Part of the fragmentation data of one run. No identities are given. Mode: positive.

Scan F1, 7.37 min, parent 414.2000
mz_array = [105.071, 121.062, 161.132, 162.057, 164.070, 190.082, 190.091, 282.186, 296.200, 324.197]
intensity_array = [192, 196, 249, 394, 320, 103, 109, 1000, 223, 271]

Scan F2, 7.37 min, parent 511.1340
mz_array = [149.021, 207.067, 254.122, 265.107, 266.113, 313.138, 347.242, 389.011, 453.116, 490.006]
intensity_array = [64, 140, 61, 1000, 92, 61, 62, 82, 190, 75]

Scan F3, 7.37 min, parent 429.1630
mz_array = [79.059, 150.070, 251.184, 291.120, 349.201, 360.262, 367.289, 368.033, 381.230, 389.169]
intensity_array = [581, 936, 1000, 726, 855, 581, 549, 484, 532, 532]

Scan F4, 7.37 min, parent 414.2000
mz_array = [105.072, 121.064, 161.131, 162.055, 164.070, 190.089, 208.100, 282.187, 296.200, 324.194]
intensity_array = [450, 152, 279, 237, 355, 352, 198, 1000, 293, 271]

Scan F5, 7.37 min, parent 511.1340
mz_array = [207.058, 207.066, 265.107, 266.109, 266.116, 293.157, 315.177, 397.181, 436.199, 453.115]
intensity_array = [75, 141, 1000, 62, 179, 64, 62, 64, 61, 102]

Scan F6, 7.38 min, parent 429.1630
mz_array = [122.058, 163.112, 187.113, 203.152, 302.157, 335.151, 357.147, 389.192, 397.152, 411.147]
intensity_array = [878, 732, 941, 752, 1000, 752, 982, 795, 795, 752]

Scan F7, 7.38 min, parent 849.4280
mz_array = [436.213, 436.243, 437.198, 437.217, 510.105, 721.780, 765.236, 806.413, 813.429, 849.426]
intensity_array = [1000, 55, 71, 294, 51, 46, 93, 61, 44, 167]

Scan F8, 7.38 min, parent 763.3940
mz_array = [249.127, 260.129, 393.128, 493.251, 670.353, 706.387, 717.436, 718.175, 723.362, 763.386]
intensity_array = [114, 60, 56, 58, 52, 58, 89, 87, 136, 1000]

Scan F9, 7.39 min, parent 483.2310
mz_array = [59.031, 117.091, 245.138, 331.174, 383.171, 392.118, 420.266, 439.323, 442.106, 483.225]
intensity_array = [610, 1000, 562, 381, 352, 343, 343, 390, 372, 714]

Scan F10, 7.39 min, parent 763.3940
mz_array = [225.141, 279.021, 327.184, 394.065, 614.199, 626.158, 714.395, 741.060, 747.159, 763.404]
intensity_array = [48, 59, 42, 57, 56, 60, 182, 69, 44, 1000]

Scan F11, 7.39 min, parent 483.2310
mz_array = [117.098, 147.123, 217.104, 237.115, 250.121, 264.158, 265.095, 278.107, 312.169, 483.236]
intensity_array = [727, 777, 552, 502, 439, 414, 539, 665, 414, 1000]

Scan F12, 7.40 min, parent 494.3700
mz_array = [133.073, 212.230, 212.239, 213.237, 247.133, 265.111, 332.214, 366.158, 389.260, 453.096]
intensity_array = [209, 244, 1000, 224, 153, 171, 160, 171, 139, 150]

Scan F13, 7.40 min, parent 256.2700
mz_array = [115.059, 144.174, 185.125, 213.146, 213.156, 223.051, 226.160, 227.170, 238.160, 238.173]
intensity_array = [199, 849, 403, 218, 243, 233, 191, 403, 1000, 367]

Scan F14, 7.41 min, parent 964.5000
mz_array = [388.224, 652.383, 670.396, 671.396, 671.426, 802.443, 803.447, 918.998, 926.758, 964.486]
intensity_array = [109, 101, 1000, 398, 141, 608, 514, 91, 157, 684]

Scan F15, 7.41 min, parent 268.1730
mz_array = [107.082, 119.090, 172.127, 185.098, 185.119, 193.114, 196.116, 211.125, 238.157, 268.171]
intensity_array = [620, 930, 944, 690, 845, 1000, 704, 592, 676, 733]

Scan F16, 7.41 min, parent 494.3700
mz_array = [177.093, 209.082, 212.238, 212.247, 296.155, 318.165, 390.698, 390.958, 437.242, 459.284]
intensity_array = [209, 254, 1000, 540, 336, 295, 214, 259, 204, 326]

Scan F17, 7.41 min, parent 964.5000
mz_array = [633.211, 670.380, 670.404, 671.379, 671.406, 680.391, 802.441, 803.420, 803.449, 964.486]
intensity_array = [223, 461, 748, 240, 373, 145, 1000, 140, 828, 333]

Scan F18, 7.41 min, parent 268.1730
mz_array = [141.134, 171.116, 196.114, 197.125, 210.122, 223.053, 224.141, 238.156, 239.172, 268.170]
intensity_array = [537, 1000, 758, 568, 537, 547, 537, 652, 1000, 495]

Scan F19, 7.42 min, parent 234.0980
mz_array = [78.040, 83.066, 192.076, 192.097, 193.096, 199.146, 206.090, 206.101, 207.106, 232.117]
intensity_array = [98, 150, 119, 132, 110, 141, 401, 1000, 183, 107]

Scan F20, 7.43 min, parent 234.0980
mz_array = [95.089, 97.073, 109.000, 178.067, 192.083, 192.092, 198.062, 206.097, 219.121, 222.831]
intensity_array = [219, 139, 149, 202, 215, 138, 219, 1000, 139, 146]

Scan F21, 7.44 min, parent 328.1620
mz_array = [92.051, 120.045, 162.055, 172.040, 188.072, 226.102, 292.170, 310.174, 310.185, 311.187]
intensity_array = [152, 1000, 207, 918, 548, 142, 186, 233, 313, 89]

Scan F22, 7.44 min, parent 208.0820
mz_array = [84.960, 153.070, 179.107, 179.118, 181.090, 192.078, 193.088, 193.104, 194.098, 194.131]
intensity_array = [1000, 27, 45, 29, 40, 67, 335, 53, 67, 40]

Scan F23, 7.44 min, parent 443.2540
mz_array = [109.065, 123.086, 173.098, 179.103, 197.134, 213.126, 217.157, 265.162, 403.204, 407.267]
intensity_array = [370, 362, 287, 248, 260, 232, 232, 407, 1000, 360]

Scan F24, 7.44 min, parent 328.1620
mz_array = [120.045, 162.058, 172.040, 172.049, 173.043, 188.067, 188.075, 242.135, 292.168, 310.183]
intensity_array = [1000, 286, 957, 302, 124, 112, 274, 73, 70, 647]

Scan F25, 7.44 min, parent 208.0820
mz_array = [84.960, 152.059, 152.067, 165.074, 179.106, 192.077, 192.086, 193.091, 194.093, 194.132]
intensity_array = [1000, 29, 35, 39, 51, 44, 188, 665, 128, 108]

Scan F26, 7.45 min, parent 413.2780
mz_array = [121.106, 133.105, 157.101, 159.118, 173.131, 253.199, 271.213, 272.209, 367.251, 373.197]
intensity_array = [230, 97, 252, 122, 93, 565, 453, 159, 88, 1000]

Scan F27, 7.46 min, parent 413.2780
mz_array = [105.070, 121.104, 157.099, 253.195, 253.209, 254.202, 271.205, 272.207, 373.145, 373.203]
intensity_array = [124, 171, 94, 525, 104, 97, 344, 113, 206, 1000]

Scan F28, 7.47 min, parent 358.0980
mz_array = [121.106, 149.099, 175.076, 175.101, 212.088, 227.057, 252.095, 257.129, 297.112, 313.172]
intensity_array = [547, 485, 500, 860, 1000, 578, 547, 578, 610, 688]

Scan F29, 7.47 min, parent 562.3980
mz_array = [201.149, 223.899, 334.180, 334.205, 336.176, 405.257, 409.185, 445.199, 470.080, 525.205]
intensity_array = [619, 555, 825, 540, 667, 746, 873, 555, 682, 1000]

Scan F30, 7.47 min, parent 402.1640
mz_array = [106.068, 116.049, 119.085, 134.062, 152.067, 152.077, 191.105, 249.123, 263.069, 350.072]
intensity_array = [48, 105, 111, 1000, 100, 123, 50, 29, 31, 29]

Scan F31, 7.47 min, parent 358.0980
mz_array = [119.085, 191.075, 198.071, 199.039, 239.189, 298.108, 313.177, 317.141, 340.224, 341.201]
intensity_array = [947, 631, 720, 684, 789, 1000, 754, 737, 684, 649]

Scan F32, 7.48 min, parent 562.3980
mz_array = [241.152, 249.105, 321.124, 325.183, 374.141, 387.139, 393.078, 479.258, 480.162, 533.209]
intensity_array = [395, 1000, 321, 346, 518, 346, 481, 481, 370, 617]

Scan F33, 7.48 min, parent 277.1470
mz_array = [69.036, 79.059, 93.073, 121.106, 185.045, 201.046, 202.083, 246.140, 261.077, 263.167]
intensity_array = [215, 276, 199, 265, 282, 1000, 232, 315, 221, 724]

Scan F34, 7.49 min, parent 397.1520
mz_array = [110.035, 123.041, 123.049, 189.128, 209.080, 210.082, 217.123, 235.134, 356.171, 357.206]
intensity_array = [815, 423, 209, 221, 306, 292, 276, 1000, 327, 369]

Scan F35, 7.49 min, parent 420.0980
mz_array = [124.121, 141.068, 155.074, 155.087, 163.079, 257.118, 258.109, 258.125, 276.137, 325.233]
intensity_array = [64, 69, 60, 65, 67, 1000, 81, 100, 64, 91]

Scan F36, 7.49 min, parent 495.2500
mz_array = [156.179, 195.063, 232.175, 247.144, 251.182, 255.184, 387.216, 435.215, 455.253, 455.286]
intensity_array = [127, 130, 147, 321, 191, 268, 1000, 140, 155, 177]

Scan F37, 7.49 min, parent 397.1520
mz_array = [110.038, 123.044, 209.084, 210.080, 210.089, 235.135, 356.155, 357.164, 357.198, 357.214]
intensity_array = [1000, 455, 175, 219, 503, 399, 224, 214, 443, 426]

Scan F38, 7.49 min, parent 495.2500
mz_array = [384.145, 387.199, 387.209, 387.228, 388.216, 414.828, 433.219, 438.279, 455.281, 477.273]
intensity_array = [284, 384, 1000, 490, 397, 362, 433, 340, 437, 709]

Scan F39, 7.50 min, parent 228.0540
mz_array = [100.959, 185.047, 186.098, 188.062, 195.099, 212.056, 213.061, 214.064, 214.138, 226.069]
intensity_array = [33, 50, 73, 31, 33, 219, 1000, 101, 40, 74]

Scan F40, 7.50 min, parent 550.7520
mz_array = [116.055, 134.062, 135.058, 152.071, 152.080, 277.155, 373.175, 452.738, 511.270, 511.302]
intensity_array = [33, 1000, 44, 192, 51, 41, 40, 32, 59, 72]

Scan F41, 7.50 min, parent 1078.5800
mz_array = [134.057, 152.070, 296.112, 471.346, 590.221, 604.411, 622.410, 623.418, 916.513, 917.513]
intensity_array = [126, 600, 112, 70, 136, 130, 1000, 367, 220, 180]

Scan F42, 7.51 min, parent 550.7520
mz_array = [106.063, 116.051, 134.061, 135.060, 152.072, 153.076, 375.194, 466.227, 511.271, 511.302]
intensity_array = [17, 16, 1000, 22, 253, 24, 16, 18, 47, 33]

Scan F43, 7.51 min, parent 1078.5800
mz_array = [134.061, 152.071, 428.161, 590.207, 604.391, 605.404, 622.409, 623.417, 916.500, 917.499]
intensity_array = [202, 507, 85, 299, 82, 95, 1000, 439, 205, 114]

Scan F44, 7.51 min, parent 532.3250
mz_array = [118.087, 140.085, 160.092, 267.142, 345.681, 441.204, 491.249, 493.160, 505.757, 532.333]
intensity_array = [193, 177, 355, 347, 314, 211, 230, 200, 344, 1000]

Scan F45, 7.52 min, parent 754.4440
mz_array = [134.060, 135.062, 135.074, 152.071, 153.072, 153.079, 455.255, 585.388, 603.400, 754.453]
intensity_array = [600, 20, 19, 880, 27, 21, 23, 63, 41, 1000]

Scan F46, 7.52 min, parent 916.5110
mz_array = [134.057, 134.066, 152.073, 153.074, 266.102, 428.154, 471.357, 472.349, 551.270, 916.505]
intensity_array = [51, 62, 240, 56, 29, 31, 27, 48, 38, 1000]

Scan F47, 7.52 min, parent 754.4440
mz_array = [116.060, 134.062, 135.061, 152.071, 153.073, 153.079, 528.352, 586.391, 603.400, 713.377]
intensity_array = [30, 607, 32, 1000, 40, 37, 21, 39, 95, 20]

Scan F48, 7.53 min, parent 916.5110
mz_array = [134.056, 134.064, 134.070, 152.070, 403.746, 429.155, 429.252, 622.412, 842.476, 916.504]
intensity_array = [72, 43, 41, 370, 36, 50, 42, 62, 32, 1000]

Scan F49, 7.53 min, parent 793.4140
mz_array = [71.053, 330.098, 510.021, 527.934, 566.272, 586.761, 756.331, 773.161, 783.882, 793.418]
intensity_array = [9, 17, 11, 10, 9, 12, 12, 14, 9, 1000]

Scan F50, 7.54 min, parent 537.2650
mz_array = [271.165, 275.160, 285.191, 302.183, 393.182, 439.304, 439.327, 440.338, 491.974, 509.264]
intensity_array = [685, 387, 813, 488, 465, 470, 1000, 973, 379, 379]

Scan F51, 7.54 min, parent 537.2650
mz_array = [121.068, 137.138, 382.086, 421.118, 424.778, 439.325, 440.327, 440.346, 496.268, 537.271]
intensity_array = [181, 217, 300, 230, 286, 599, 374, 290, 211, 1000]

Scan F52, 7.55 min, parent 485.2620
mz_array = [185.103, 197.091, 295.212, 322.145, 428.135, 467.270, 467.290, 467.337, 468.285, 485.256]
intensity_array = [230, 305, 380, 267, 366, 272, 838, 263, 314, 1000]

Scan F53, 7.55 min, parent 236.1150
mz_array = [113.940, 117.070, 163.062, 179.037, 194.958, 221.120, 221.132, 222.103, 222.126, 222.139]
intensity_array = [186, 239, 191, 186, 136, 1000, 274, 179, 227, 252]

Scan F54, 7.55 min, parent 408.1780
mz_array = [149.093, 157.103, 175.111, 249.164, 251.181, 267.189, 325.130, 367.145, 367.172, 368.153]
intensity_array = [377, 1000, 425, 733, 418, 534, 315, 911, 753, 433]

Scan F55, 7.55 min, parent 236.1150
mz_array = [94.076, 123.079, 133.105, 136.935, 179.096, 206.097, 220.115, 221.113, 221.125, 222.125]
intensity_array = [175, 336, 281, 212, 258, 285, 382, 420, 1000, 354]

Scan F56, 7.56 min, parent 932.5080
mz_array = [134.055, 134.063, 152.071, 428.159, 469.335, 620.399, 621.405, 638.397, 638.419, 932.500]
intensity_array = [22, 48, 146, 22, 27, 23, 18, 25, 24, 1000]

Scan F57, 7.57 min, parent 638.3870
mz_array = [116.046, 133.094, 134.061, 135.063, 152.072, 153.075, 291.249, 469.335, 470.332, 487.341]
intensity_array = [41, 18, 861, 76, 1000, 53, 19, 40, 33, 48]

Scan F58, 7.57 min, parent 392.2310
mz_array = [139.043, 310.175, 310.188, 310.280, 311.176, 311.195, 330.055, 351.160, 352.174, 353.167]
intensity_array = [125, 1000, 361, 96, 137, 255, 121, 636, 398, 123]

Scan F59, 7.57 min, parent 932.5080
mz_array = [134.061, 152.071, 428.156, 469.332, 487.356, 620.396, 638.406, 639.413, 770.447, 932.500]
intensity_array = [67, 177, 23, 19, 10, 26, 49, 19, 17, 1000]

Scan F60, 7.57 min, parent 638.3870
mz_array = [116.050, 134.061, 135.061, 152.071, 153.071, 153.078, 451.323, 469.327, 487.345, 488.349]
intensity_array = [18, 608, 34, 1000, 19, 34, 14, 25, 55, 18]

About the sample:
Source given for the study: cover crops
Preparation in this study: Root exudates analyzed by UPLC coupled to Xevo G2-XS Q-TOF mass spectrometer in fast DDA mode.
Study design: Root exudates of about 19 cover crop species were profiled by untapped LC-MS/MS in data-dependent acquisition mode. Each species has about three replicates, alongside pooled QC and blank samples. The design supports comparing exudate profiles between species.
Material: root exudate
Project: CoverCrop RootExudates LCMS/MS DDA
